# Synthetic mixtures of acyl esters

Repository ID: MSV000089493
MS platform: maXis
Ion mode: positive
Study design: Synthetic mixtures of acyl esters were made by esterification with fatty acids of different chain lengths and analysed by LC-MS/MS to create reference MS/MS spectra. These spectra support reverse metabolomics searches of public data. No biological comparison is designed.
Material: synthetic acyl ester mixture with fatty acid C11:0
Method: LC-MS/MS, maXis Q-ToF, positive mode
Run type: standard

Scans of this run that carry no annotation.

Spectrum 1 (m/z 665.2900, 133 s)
S [20-100%] at m/z 325.1982 / 339.2149.
M [5-20%] at m/z 323.2506 / 326.2011 / 343.2185 / 355.2121 / 363.0787 / 371.1668.
W [0-5%] at m/z 261.1393 / 321.2355 / 339.1449 / 340.2145.

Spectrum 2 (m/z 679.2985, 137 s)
S [20-100%] at m/z 325.1983 / 326.2021 / 339.2151 / 353.2271.
M [5-20%] at m/z 251.0454 / 321.1416 / 321.2409 / 322.2402 / 323.1474 / 327.0779 / 337.1097 / 337.2073 / 340.1511 / 340.2260 / 343.2241 / 351.2428 / 352.2325 / 353.1651 / 354.2289 / 355.2177 / 377.0949 / 378.0986 / 381.2104 / 397.2141 / 601.3105 / 679.3080.

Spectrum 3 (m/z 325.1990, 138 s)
S [20-100%] at m/z 152.0617 / 153.0686 / 215.0261 / 233.0366 / 251.0472 / 325.1984.
M [5-20%] at m/z 155.0655 / 167.0847 / 168.0556 / 168.9167 / 179.0868 / 186.9276 / 187.0113 / 195.0815 / 216.0333 / 223.0764 / 227.0844 / 228.0911 / 261.1339 / 323.1685.

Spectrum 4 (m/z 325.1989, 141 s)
S [20-100%] at m/z 152.0614 / 153.0690 / 215.0253 / 233.0359 / 251.0470 / 325.1981.
M [5-20%] at m/z 151.0536 / 155.0686 / 168.0581 / 168.9158 / 169.0702 / 171.0806 / 186.9285 / 187.0294 / 195.0791 / 223.0750 / 227.0856 / 228.0914 / 229.0984 / 234.0423 / 263.1693 / 309.0651 / 323.1733.
W [0-5%] at m/z 149.1329 / 205.0757 / 257.0832.

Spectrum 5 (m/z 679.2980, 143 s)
S [20-100%] at m/z 325.1982 / 339.2138.
M [5-20%] at m/z 209.0784 / 326.2036 / 340.2210 / 343.2214 / 353.2303 / 377.0880.
W [0-5%] at m/z 379.2820.

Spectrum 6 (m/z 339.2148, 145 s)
S [20-100%] at m/z 152.0600 / 165.0672 / 166.0773 / 215.0244 / 228.0931 / 229.0417 / 233.0374 / 247.0534 / 251.0465 / 265.0611 / 337.2019 / 339.2168.
M [5-20%] at m/z 153.0706 / 154.0730 / 163.0775 / 167.0846 / 175.0134 / 182.0709 / 183.0802 / 185.0997 / 223.0761 / 223.0984 / 238.2164 / 248.0639 / 261.1395 / 293.1483 / 337.1124.

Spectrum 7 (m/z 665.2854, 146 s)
S [20-100%] at m/z 325.1991 / 339.2162.
M [5-20%] at m/z 326.2037 / 367.2469.
W [0-5%] at m/z 322.2394.

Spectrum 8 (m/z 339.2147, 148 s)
S [20-100%] at m/z 152.0630 / 153.0664 / 165.0711 / 166.0762 / 167.0858 / 229.0421 / 247.0512 / 251.0463 / 261.1392 / 265.0631 / 339.2165.
M [5-20%] at m/z 175.0192 / 182.0761 / 185.1005 / 195.0831 / 209.0790 / 215.0260 / 228.0923 / 229.0928 / 230.0459 / 233.0327 / 238.2165 / 242.1169 / 243.1274 / 245.1621 / 247.0097 / 263.1684 / 264.1722 / 265.1662 / 293.1593 / 296.2909 / 319.1939 / 321.2097.

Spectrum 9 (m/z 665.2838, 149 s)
S [20-100%] at m/z 325.2001 / 327.0782 / 339.2151 / 343.2226 / 367.2444.
M [5-20%] at m/z 181.0839 / 193.0812 / 313.1700 / 321.2466 / 322.2350 / 326.2020 / 337.1043 / 337.1644 / 337.2007 / 339.1447 / 340.2174 / 341.0941 / 341.2559 / 345.2372 / 351.1802 / 353.2340 / 363.0750 / 368.2471 / 371.1653 / 663.3321.
W [0-5%] at m/z 209.0834 / 251.0599 / 281.1360 / 313.2387 / 323.2528 / 327.1966 / 355.2160 / 357.2299 / 364.0820 / 365.2014 / 365.2708.

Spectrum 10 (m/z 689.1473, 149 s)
S [20-100%] at m/z 349.0603 / 363.0757 / 364.0789.
M [5-20%] at m/z 197.0813 / 219.0990 / 233.1159 / 247.1267 / 337.2024 / 339.2102 / 347.1267 / 350.0685 / 353.1777 / 353.2305 / 363.2906 / 365.1360 / 365.2669 / 367.2486.
W [0-5%] at m/z 205.0788 / 223.0620 / 277.1393 / 335.1662 / 337.1131 / 351.2430 / 355.1732 / 365.0752 / 389.2187 / 390.2306.

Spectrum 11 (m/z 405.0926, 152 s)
S [20-100%] at m/z 327.0786.
M [5-20%] at m/z 152.0609 / 215.0261 / 233.0366 / 251.0463 / 328.0812.
W [0-5%] at m/z 153.0703.

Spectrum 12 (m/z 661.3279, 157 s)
S [20-100%] at m/z 321.2422 / 322.2422 / 363.0751.
M [5-20%] at m/z 219.0980 / 319.2399 / 323.1435 / 323.2564 / 339.2159 / 343.2263 / 355.2107 / 364.0773 / 365.1978 / 367.2473.
W [0-5%] at m/z 320.2524 / 325.1981 / 329.1604 / 349.1605.

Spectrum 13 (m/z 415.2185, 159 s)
S [20-100%] at m/z 337.2028 / 341.0938.
M [5-20%] at m/z 152.0615 / 242.1081 / 247.0522 / 319.1876 / 321.2175 / 338.2117 / 339.2197 / 353.1630 / 355.1086 / 355.2132 / 356.1123 / 357.2301 / 413.2571.
W [0-5%] at m/z 241.1029 / 243.1270 / 309.1663 / 321.1337 / 336.1588.

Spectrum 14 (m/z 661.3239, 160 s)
S [20-100%] at m/z 321.2405 / 322.2386 / 363.0753.
M [5-20%] at m/z 323.1474 / 323.2555 / 325.1977 / 355.2131 / 364.0840.
W [0-5%] at m/z 307.1541 / 311.2527 / 320.2549 / 321.1346 / 321.1971 / 337.2114.

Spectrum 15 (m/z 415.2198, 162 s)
S [20-100%] at m/z 337.2041 / 341.0930 / 355.2152.
M [5-20%] at m/z 152.0606 / 153.0676 / 165.0707 / 228.0939 / 229.0421 / 241.1132 / 247.0507 / 259.1218 / 261.1364 / 265.0638 / 319.1993 / 321.1458 / 335.1487 / 339.2280 / 353.1636 / 355.1118 / 356.1079 / 356.2126 / 357.2302 / 413.2522.
W [0-5%] at m/z 223.0999.

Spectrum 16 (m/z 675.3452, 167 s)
S [20-100%] at m/z 321.2397 / 337.2138 / 339.2147 / 343.2229 / 355.2180 / 377.0931.
M [5-20%] at m/z 219.0936 / 233.1126 / 309.2054 / 322.2451 / 323.2466 / 333.1985 / 335.1223 / 335.1476 / 335.1869 / 335.2186 / 335.2606 / 337.1057 / 338.1085 / 340.2233 / 341.0898 / 353.2263 / 363.0674 / 375.2465 / 378.0939 / 379.2818.
W [0-5%] at m/z 209.0762 / 303.2251 / 336.2543 / 337.2731 / 339.1443 / 341.1580 / 365.1386 / 377.2234.

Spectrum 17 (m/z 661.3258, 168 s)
S [20-100%] at m/z 321.2401 / 322.2433 / 363.0765.
M [5-20%] at m/z 364.0789.
W [0-5%] at m/z 323.2464 / 367.2464.

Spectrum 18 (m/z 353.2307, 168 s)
S [20-100%] at m/z 152.0624 / 161.0980 / 165.0704 / 166.0764 / 167.0840 / 182.1061 / 229.0394 / 241.1007 / 242.1079 / 247.0507 / 255.1765 / 261.0702 / 265.0617 / 337.2084 / 353.2276.

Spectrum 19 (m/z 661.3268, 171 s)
S [20-100%] at m/z 321.2403 / 322.2421 / 363.0758.
M [5-20%] at m/z 323.2493 / 364.0813.

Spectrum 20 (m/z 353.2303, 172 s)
S [20-100%] at m/z 152.0613 / 165.0697 / 166.0776 / 167.0824 / 181.1004 / 229.0414 / 242.1080 / 247.0508 / 265.0629.
M [5-20%] at m/z 214.0940 / 221.1200 / 243.0576 / 261.0651 / 273.1852 / 351.1762 / 353.2276.

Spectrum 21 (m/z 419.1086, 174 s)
S [20-100%] at m/z 341.0948 / 342.0967.
M [5-20%] at m/z 152.0621 / 247.0522 / 339.2168.
W [0-5%] at m/z 165.0693 / 167.0865 / 265.0666 / 343.0980.

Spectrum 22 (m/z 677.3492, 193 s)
S [20-100%] at m/z 377.0918 / 378.0957.
M [5-20%] at m/z 321.2406 / 323.2213 / 323.2555 / 381.2656.
W [0-5%] at m/z 322.2409.

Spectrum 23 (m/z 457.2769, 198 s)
S [20-100%] at m/z 457.2772.
M [5-20%] at m/z 303.1353 / 321.1406.
W [0-5%] at m/z 261.1371 / 262.1402 / 279.1424 / 296.2947 / 455.3203.

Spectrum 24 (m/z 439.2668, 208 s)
S [20-100%] at m/z 269.1370 / 307.1870 / 439.2677.
M [5-20%] at m/z 155.0674 / 261.1402 / 270.1409 / 308.1921 / 323.1764 / 363.1749 / 437.2229.
W [0-5%] at m/z 239.0870 / 251.1250 / 305.1638 / 340.3097 / 381.1835.

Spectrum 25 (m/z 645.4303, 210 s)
S [20-100%] at m/z 231.1339 / 232.1335 / 345.2013.
M [5-20%] at m/z 279.1237 / 335.2606 / 337.1063 / 346.2062 / 347.1457 / 363.2180 / 391.1012.

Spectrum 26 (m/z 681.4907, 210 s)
S [20-100%] at m/z 381.2610 / 382.2651.
M [5-20%] at m/z 243.1267 / 311.2560 / 367.2441 / 369.1256 / 425.2139.
W [0-5%] at m/z 197.0810 / 312.2604 / 357.1966 / 368.2511 / 439.2659.

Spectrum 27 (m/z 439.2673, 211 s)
S [20-100%] at m/z 269.1349 / 307.1870 / 439.2672.
M [5-20%] at m/z 155.0693 / 270.1396 / 308.1922.
W [0-5%] at m/z 243.1263 / 249.1116 / 306.1638 / 309.1851 / 322.1380 / 379.1651 / 436.3919.

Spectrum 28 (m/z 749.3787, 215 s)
S [20-100%] at m/z 381.2613.
M [5-20%] at m/z 231.1359 / 367.2404 / 379.1699 / 382.2592 / 391.1104 / 395.2755 / 425.2111.
W [0-5%] at m/z 345.2053 / 379.2779 / 381.1847 / 383.2666 / 453.2895.

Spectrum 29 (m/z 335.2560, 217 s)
S [20-100%] at m/z 256.2633 / 257.2664.
M [5-20%] at m/z 186.1847.

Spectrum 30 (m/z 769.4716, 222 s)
S [20-100%] at m/z 367.2451 / 425.2143.
M [5-20%] at m/z 323.2225 / 365.1931 / 368.2474 / 426.2199 / 427.2132 / 467.2954.

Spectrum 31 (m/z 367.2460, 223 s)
S [20-100%] at m/z 367.2470.
M [5-20%] at m/z 324.3271 / 350.3437.

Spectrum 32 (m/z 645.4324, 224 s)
S [20-100%] at m/z 231.1330 / 345.2029.
M [5-20%] at m/z 159.0398 / 232.1386 / 346.2026 / 349.2714 / 367.2466.
W [0-5%] at m/z 643.4124.

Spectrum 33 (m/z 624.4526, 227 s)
S [20-100%] at m/z 323.2198 / 622.0292.
M [5-20%] at m/z 324.2228 / 540.0049.

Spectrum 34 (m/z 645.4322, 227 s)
S [20-100%] at m/z 231.1338 / 345.2016.
M [5-20%] at m/z 159.0395 / 232.1369 / 346.2057.
W [0-5%] at m/z 349.2733.

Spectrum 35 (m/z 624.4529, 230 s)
S [20-100%] at m/z 622.0288.
M [5-20%] at m/z 477.9885 / 540.0066.

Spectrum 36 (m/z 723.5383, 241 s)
S [20-100%] at m/z 381.2628 / 395.2775 / 396.2796.
M [5-20%] at m/z 364.2834 / 365.2845 / 382.2634.
W [0-5%] at m/z 374.3074 / 397.2829.

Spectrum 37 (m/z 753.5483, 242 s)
S [20-100%] at m/z 381.2611 / 395.2774.
M [5-20%] at m/z 382.2679 / 396.2810 / 427.2108.

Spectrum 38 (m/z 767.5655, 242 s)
S [20-100%] at m/z 381.2610 / 395.2769.
M [5-20%] at m/z 209.0776 / 241.0481 / 382.2678 / 383.2727 / 396.2762 / 407.2761 / 409.2946 / 427.2112 / 437.2890 / 439.2941.
W [0-5%] at m/z 231.1343 / 325.1685 / 408.2771 / 409.2187 / 410.2928.

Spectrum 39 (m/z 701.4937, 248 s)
S [20-100%] at m/z 231.1336 / 363.2870 / 364.2868 / 373.2331.
M [5-20%] at m/z 187.0692 / 232.1380 / 374.2391 / 378.2994.

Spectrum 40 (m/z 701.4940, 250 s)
S [20-100%] at m/z 231.1332 / 363.2884 / 364.2838 / 373.2337.
M [5-20%] at m/z 187.0687 / 232.1374 / 374.2366 / 378.3000.
W [0-5%] at m/z 365.2791.
